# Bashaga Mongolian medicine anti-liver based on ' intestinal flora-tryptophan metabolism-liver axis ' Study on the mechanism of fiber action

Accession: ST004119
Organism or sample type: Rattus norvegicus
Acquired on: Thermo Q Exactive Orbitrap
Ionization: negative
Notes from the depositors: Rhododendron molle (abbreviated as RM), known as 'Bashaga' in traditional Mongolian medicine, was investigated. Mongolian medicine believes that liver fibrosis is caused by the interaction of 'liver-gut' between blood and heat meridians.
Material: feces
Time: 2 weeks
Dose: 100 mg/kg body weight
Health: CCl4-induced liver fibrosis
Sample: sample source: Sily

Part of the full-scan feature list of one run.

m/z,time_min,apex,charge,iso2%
255.2319,7.73,1.7e5,-,-
588.2527,7.73,1.6e5,-,-
569.1928,7.73,1.6e5,-,-
339.2148,7.73,1.3e5,-,-
432.0690,7.73,1.3e5,-,-
354.1499,7.73,1.1e5,-,-
423.1113,7.73,1.1e5,-,-
510.2364,7.73,1.1e5,-,-
406.1213,7.73,9.7e4,-,-
390.1266,7.73,9.4e4,-,-
527.3038,7.73,8.9e4,-,-
534.0726,7.73,8.5e4,-,-
373.2051,7.73,8.0e4,-,-
653.3722,7.73,8.0e4,-,-
517.0823,7.73,6.2e4,-,-
196.9057,7.73,5.8e4,-,-
567.3895,7.73,4.4e4,-,-
497.3480,7.73,4.4e4,-,-
523.2723,7.73,3.3e4,-,-
477.3581,7.77,4.3e5,1,-
502.2937,7.77,4.0e5,1,-
333.2045,7.77,2.9e5,-,-
564.3323,7.77,2.3e5,-,-
339.1997,7.77,2.3e5,1,-
573.3793,7.77,2.2e5,1,-
411.1470,7.77,1.3e5,-,-
436.0868,7.77,1.2e5,-,-
716.3695,7.77,5.8e4,-,-
535.3639,7.77,5.6e4,-,-
433.1397,7.77,4.9e4,-,-
176.0344,7.77,4.4e4,-,-
491.3012,7.77,4.1e4,-,-
481.3533,7.80,4.8e5,1,-
587.3220,7.80,2.9e5,1,-
180.9180,7.80,2.3e5,-,-
475.3063,7.80,1.7e5,1,-
598.3352,7.80,1.0e5,-,-
647.3612,7.80,8.8e4,-,-
481.2622,7.80,7.2e4,-,-
525.2881,7.80,6.6e4,-,-
448.2825,7.80,4.7e4,-,-
349.8669,7.80,3.9e4,-,-
563.2689,7.80,2.9e4,-,-
580.3274,7.84,1.9e5,1,-
336.8585,7.84,1.9e5,-,-
431.3165,7.84,1.3e5,1,-
324.8459,7.84,1.3e5,-,-
279.2327,7.84,1.2e5,-,-
445.3326,7.84,9.9e4,-,-
323.2226,7.84,9.0e4,-,-
493.3167,7.84,6.5e4,-,-
389.2364,7.84,6.4e4,-,-
297.8268,7.84,6.2e4,-,-
539.3036,7.84,6.1e4,-,-
569.4046,7.84,5.3e4,-,-
147.9408,7.84,2.7e4,-,-
200.8046,7.84,2.7e4,-,-
537.3249,7.87,2.8e5,1,-
144.9421,7.87,7.0e4,-,-
439.1395,7.87,4.5e4,-,-
325.8538,7.87,3.3e4,-,-
187.9279,7.87,3.2e4,-,-
519.3685,7.87,3.1e4,-,-
142.8747,7.87,2.8e4,-,-
207.9179,7.91,3.1e5,-,-
557.3205,7.91,3.0e5,-,-
222.8292,7.91,2.9e5,-,-
240.9016,7.91,2.2e5,-,-
608.3174,7.91,1.3e5,-,-
176.8359,7.91,1.1e5,-,-
180.8987,7.91,9.8e4,-,-
590.3462,7.91,8.8e4,-,-
249.8485,7.91,8.1e4,-,-
534.1158,7.91,5.5e4,-,-
245.9029,7.91,5.2e4,-,-
351.2538,7.91,5.1e4,-,-
211.9460,7.91,3.5e4,-,-
728.4860,7.91,3.0e4,-,-
224.8263,7.95,3.1e5,-,-
247.8920,7.95,2.0e5,-,-
255.8218,7.95,1.7e5,-,-
315.2540,7.95,1.2e5,-,-
469.2952,7.95,6.9e4,-,-
505.3164,7.95,6.5e4,-,-
145.9406,7.95,2.6e4,-,-
147.9379,7.95,2.5e4,-,-
291.1964,7.98,2.4e5,-,-
221.8418,7.98,1.1e5,-,-
361.2383,7.98,8.9e4,-,-
409.1321,7.98,6.2e4,-,-
477.3058,7.98,5.9e4,-,-
439.2852,7.98,5.2e4,-,-
511.2731,7.98,4.2e4,-,-
182.8957,7.98,3.6e4,-,-
364.2243,7.98,3.3e4,-,-
188.9119,7.98,2.8e4,-,-
129.0544,7.98,2.5e4,-,-
219.8448,8.02,1.7e5,-,-
507.3322,8.02,1.5e5,1,-
499.2732,8.02,1.4e5,1,-
659.5092,8.02,8.3e4,1,-
463.3790,8.02,6.1e4,1,-
251.8456,8.02,5.9e4,-,-
257.2119,8.02,4.3e4,-,-
352.8534,8.02,4.1e4,-,-
224.8029,8.02,3.9e4,-,-
184.9014,8.02,3.0e4,-,-
191.9312,8.02,2.8e4,-,-
566.3459,8.06,3.7e5,-,-
623.3254,8.06,2.9e5,1,-
517.3146,8.06,1.5e5,-,-
548.3411,8.06,1.4e5,-,-
549.2522,8.06,1.1e5,-,-
453.3009,8.06,1.1e5,-,-
534.3052,8.06,8.3e4,-,-
535.3092,8.06,5.7e4,-,-
395.1522,8.06,5.0e4,-,-
522.3351,8.06,4.7e4,-,-
207.9305,8.06,4.3e4,-,-
159.8590,8.06,3.7e4,-,-
513.3257,8.06,3.5e4,-,-
489.8239,8.06,2.6e4,-,-
499.3090,8.09,1.1e5,1,-
455.2420,8.09,9.1e4,-,-
557.4414,8.09,6.5e4,-,-
427.2519,8.09,6.2e4,-,-
209.8331,8.09,5.3e4,-,-
425.2695,8.09,5.2e4,-,-
495.2786,8.09,4.8e4,-,-
229.8738,8.09,3.9e4,-,-
501.3220,8.13,3.5e5,1,-
576.3329,8.13,2.7e5,-,-
546.2813,8.13,2.5e5,-,-
578.2184,8.13,2.4e5,-,-
485.3281,8.13,2.2e5,1,-
618.1542,8.13,2.2e5,-,-
624.3511,8.13,2.1e5,1,-
616.1579,8.13,2.1e5,-,-
563.2712,8.13,1.5e5,-,-
469.3320,8.13,1.3e5,-,-
178.8330,8.13,1.1e5,-,-
540.3534,8.13,4.5e4,-,-
454.3255,8.13,3.8e4,-,-
405.3007,8.17,4.0e5,1,-
601.2469,8.17,2.6e5,1,-
742.3862,8.17,2.0e5,-,-
343.2486,8.17,1.4e5,-,-
489.3220,8.17,1.3e5,-,-
564.3332,8.17,8.9e4,-,-
443.3164,8.17,7.5e4,-,-
669.2347,8.17,6.7e4,-,-
246.8949,8.17,6.5e4,-,-
565.2829,8.17,6.5e4,-,-
618.2361,8.17,4.9e4,-,-
170.8698,8.17,4.2e4,-,-
435.3115,8.17,3.1e4,-,-
381.9598,8.17,2.9e4,-,-
344.8645,8.17,2.7e4,-,-
171.9095,8.17,2.6e4,-,-
289.1807,8.20,2.5e5,-,-
417.3009,8.20,2.2e5,-,-
353.2695,8.20,1.8e5,1,-
536.2081,8.20,1.8e5,-,-
504.2709,8.20,1.6e5,-,-
639.3955,8.20,6.6e4,-,-
605.3146,8.20,5.5e4,-,-
221.1541,8.24,1.8e5,-,-
335.2591,8.24,1.4e5,-,-
623.4521,8.24,1.1e5,1,-
447.3480,8.24,1.1e5,-,-
493.3532,8.24,1.0e5,1,-
449.3118,8.24,9.2e4,-,-
540.3029,8.24,9.0e4,-,-
188.9322,8.24,6.3e4,-,-
246.8638,8.24,5.0e4,-,-
126.8797,8.24,3.9e4,-,-
222.9130,8.24,3.3e4,-,-
127.0137,8.24,2.6e4,-,-
461.3272,8.28,2.9e5,1,-
489.3584,8.28,1.4e5,1,-
525.3209,8.28,9.7e4,-,-
582.1964,8.28,9.4e4,-,-
452.3460,8.28,6.4e4,-,-
297.7331,8.28,5.1e4,-,-
441.1928,8.28,4.4e4,-,-
622.4395,8.28,3.2e4,-,-
227.9345,8.28,3.2e4,-,-
247.8985,8.28,2.9e4,-,-
243.1962,8.31,3.2e5,-,-
568.2177,8.31,1.7e5,1,77
604.1954,8.31,1.6e5,-,-
469.2959,8.31,1.5e5,-,-
218.8758,8.31,1.2e5,-,-
361.2384,8.31,1.2e5,-,-
213.8824,8.31,1.1e5,-,-
419.2802,8.31,9.1e4,-,-
385.2368,8.31,8.0e4,-,-
634.3332,8.31,7.5e4,-,-
595.2357,8.31,7.5e4,-,-
341.2153,8.31,5.4e4,-,-
637.4311,8.31,4.4e4,-,-
557.2733,8.31,3.7e4,-,-
561.3274,8.35,3.6e5,-,-
537.2888,8.35,3.5e5,1,-
373.2380,8.35,2.6e5,1,-
425.2309,8.35,1.9e5,-,-
583.3360,8.35,1.5e5,-,-
503.3377,8.35,1.5e5,-,-
421.2945,8.35,1.4e5,-,-
445.3319,8.35,1.3e5,1,-
427.2829,8.35,1.3e5,-,-
418.3040,8.35,7.4e4,-,-
506.3243,8.35,5.8e4,-,-
483.2727,8.35,4.5e4,-,-
506.3574,8.35,4.5e4,-,-
405.2645,8.35,4.1e4,-,-
147.9379,8.35,3.2e4,-,-
116.9314,8.35,3.1e4,-,-
161.8836,8.35,2.9e4,-,-
602.1787,8.38,2.5e5,1,98
404.3015,8.38,1.8e5,-,-
576.3327,8.38,1.8e5,-,-
399.2538,8.38,1.7e5,-,-
510.2917,8.38,1.0e5,-,-
629.1973,8.38,9.9e4,-,-
612.2068,8.38,7.0e4,-,-
249.8916,8.38,5.8e4,-,-
447.2960,8.38,5.8e4,-,-
472.8334,8.38,4.6e4,-,-
492.3409,8.38,4.4e4,-,-
112.9979,8.38,4.0e4,-,-
655.4779,8.38,3.5e4,-,-
420.8410,8.38,2.8e4,-,-
247.1700,8.42,1.7e5,-,-
524.3351,8.42,1.0e5,-,-
244.8964,8.42,7.6e4,-,-
259.8775,8.42,6.2e4,-,-
416.2837,8.42,5.8e4,-,-
159.8857,8.42,4.4e4,-,-
252.9160,8.42,4.3e4,-,-
379.2156,8.42,4.0e4,-,-
291.1603,8.42,3.6e4,-,-
244.8843,8.42,2.9e4,-,-
188.8606,8.42,2.8e4,-,-
487.3059,8.42,2.7e4,-,-
586.5044,8.42,2.6e4,-,-
375.2539,8.46,3.8e5,1,-
471.3475,8.46,3.7e5,-,-
125.8719,8.46,1.7e5,-,-
205.8389,8.46,1.6e5,-,-
215.8679,8.46,1.5e5,-,-
127.8690,8.46,1.1e5,-,-
232.8582,8.46,8.5e4,-,-
225.8968,8.46,7.2e4,-,-
242.8871,8.46,7.2e4,-,-
157.8618,8.46,6.8e4,-,-
234.8553,8.46,6.5e4,-,-
161.8488,8.46,5.3e4,-,-
522.3512,8.46,3.1e4,-,-
171.8652,8.46,2.7e4,-,-
453.3008,8.49,3.7e5,1,-
361.1874,8.49,3.1e4,-,-
521.2910,8.49,3.0e4,-,-
321.2433,8.49,2.6e4,-,-
463.3431,8.53,2.0e5,1,-
429.3005,8.53,2.0e5,-,-
331.2310,8.53,1.8e5,-,-
616.1576,8.53,1.6e5,-,-
439.2852,8.53,1.3e5,-,-
501.3215,8.53,1.2e5,1,-
504.2182,8.53,1.2e5,-,-
475.2151,8.53,9.3e4,-,-
551.3949,8.53,5.9e4,-,-
494.1897,8.53,5.8e4,-,-
534.2811,8.53,5.3e4,-,-
295.7361,8.53,3.6e4,-,-
619.4204,8.53,3.2e4,-,-
826.5583,8.53,3.2e4,-,-
460.0817,8.57,4.2e5,-,-
458.0848,8.57,4.1e5,-,-
698.9099,8.57,3.1e5,1,34
380.1657,8.57,2.1e5,1,-
536.1316,8.57,2.0e5,-,-
538.1284,8.57,1.9e5,-,-
416.1427,8.57,1.9e5,-,-
255.1962,8.57,1.7e5,-,-
465.1555,8.57,1.6e5,-,-
153.8674,8.57,1.5e5,-,-
482.1455,8.57,1.4e5,-,-
497.0934,8.57,1.4e5,-,-
442.1656,8.57,1.2e5,-,-
543.0977,8.57,1.2e5,-,-
445.1740,8.57,1.1e5,-,-
553.3155,8.57,1.0e5,-,-
433.2181,8.57,9.9e4,-,-
414.1581,8.57,8.8e4,-,-
479.1540,8.57,8.7e4,-,-
426.1712,8.57,8.7e4,-,-
329.2154,8.57,7.9e4,-,-
426.1019,8.57,7.8e4,-,-
177.8437,8.57,7.1e4,-,-
459.1560,8.57,6.9e4,-,-
438.1711,8.57,6.8e4,-,-
345.2435,8.57,6.7e4,-,-
481.2591,8.57,6.5e4,-,-
724.9091,8.57,6.4e4,-,-
179.8408,8.57,6.2e4,-,-
560.0882,8.57,5.2e4,-,-
492.1089,8.57,5.1e4,-,-
680.9188,8.57,3.9e4,-,-
549.3792,8.57,3.9e4,-,-
241.7930,8.57,3.6e4,-,-
504.3093,8.57,3.6e4,-,-
530.2861,8.57,3.5e4,-,-
143.9378,8.57,3.3e4,-,-
407.2568,8.57,2.8e4,-,-
281.1579,8.60,3.7e5,-,-
451.3428,8.60,2.3e5,1,-
601.4106,8.60,2.1e5,1,-
449.1269,8.60,1.9e5,1,38
432.1368,8.60,1.8e5,1,-
473.3267,8.60,1.1e5,-,-
462.0788,8.60,1.1e5,-,-
532.9252,8.60,8.0e4,-,-
433.2956,8.60,7.3e4,-,-
491.3742,8.60,5.4e4,-,-
499.3633,8.60,4.8e4,-,-
265.2171,8.60,3.2e4,-,-
174.8629,8.60,2.9e4,-,-
495.3142,8.64,1.5e5,1,-
483.3114,8.64,1.4e5,-,-
277.1442,8.64,1.3e5,-,-
461.3635,8.64,1.2e5,1,-
182.9184,8.64,8.0e4,-,-
593.3150,8.64,6.7e4,-,-
220.8725,8.64,4.1e4,-,-
495.3688,8.64,3.7e4,-,-
709.4008,8.68,2.8e5,1,13
470.3121,8.68,2.1e5,1,-
532.1813,8.68,1.7e5,-,-
207.8360,8.68,1.6e5,-,-
285.2433,8.68,1.4e5,-,-
439.2159,8.68,1.0e5,-,-
726.3925,8.68,6.1e4,-,-
663.3955,8.68,3.9e4,-,-
290.8536,8.68,3.2e4,-,-
455.2415,8.71,3.2e5,1,-
401.2695,8.71,1.5e5,-,-
363.2750,8.71,1.5e5,-,-
293.2121,8.71,8.2e4,-,-
337.2382,8.71,7.7e4,-,-
435.3476,8.71,4.8e4,-,-
631.3099,8.71,4.6e4,-,-
178.8422,8.71,3.0e4,-,-
420.8408,8.71,2.8e4,-,-
162.9127,8.71,2.5e4,-,-
595.2363,8.75,3.6e5,-,-
607.3306,8.75,2.7e5,1,-
519.3169,8.75,2.1e5,1,17
625.4681,8.75,1.6e5,1,-
578.2462,8.75,1.5e5,-,-
226.9086,8.75,1.2e5,-,-
271.2278,8.75,1.2e5,-,-
605.2646,8.75,9.2e4,-,-
243.8941,8.75,6.4e4,-,-
553.3748,8.75,5.8e4,-,-
163.8458,8.75,5.2e4,-,-
592.3622,8.75,5.1e4,-,-
441.3007,8.75,4.9e4,-,-
197.9056,8.75,4.6e4,-,-
389.9212,8.75,4.3e4,-,-
535.2727,8.75,3.7e4,-,-
521.3843,8.75,3.3e4,-,-
145.9406,8.75,3.2e4,-,-
191.9313,8.75,3.2e4,-,-
564.3326,8.79,2.9e5,1,-
457.2964,8.79,1.1e5,1,-
155.8645,8.79,1.0e5,-,-
363.2210,8.79,8.9e4,-,-
275.9058,8.79,5.4e4,-,-
409.2957,8.79,4.0e4,-,-
446.3353,8.79,3.2e4,-,-
588.2742,8.79,3.0e4,-,-
211.9138,8.79,2.8e4,-,-
385.2747,8.82,3.1e5,-,-
487.3064,8.82,4.5e4,-,-
229.8739,8.82,3.6e4,-,-
243.1962,8.86,3.0e5,-,-
455.3165,8.86,2.2e5,-,-
389.2695,8.86,2.1e5,-,-
452.2781,8.86,1.5e5,-,-
478.2938,8.86,1.3e5,-,-
146.9224,8.86,1.3e5,-,-
235.9256,8.86,1.1e5,-,-
437.2905,8.86,1.1e5,-,-
578.3270,8.86,1.0e5,-,-
513.2888,8.86,9.5e4,-,-
229.9154,8.86,7.2e4,-,-
476.3138,8.86,5.5e4,-,-
411.8806,8.86,5.3e4,-,-
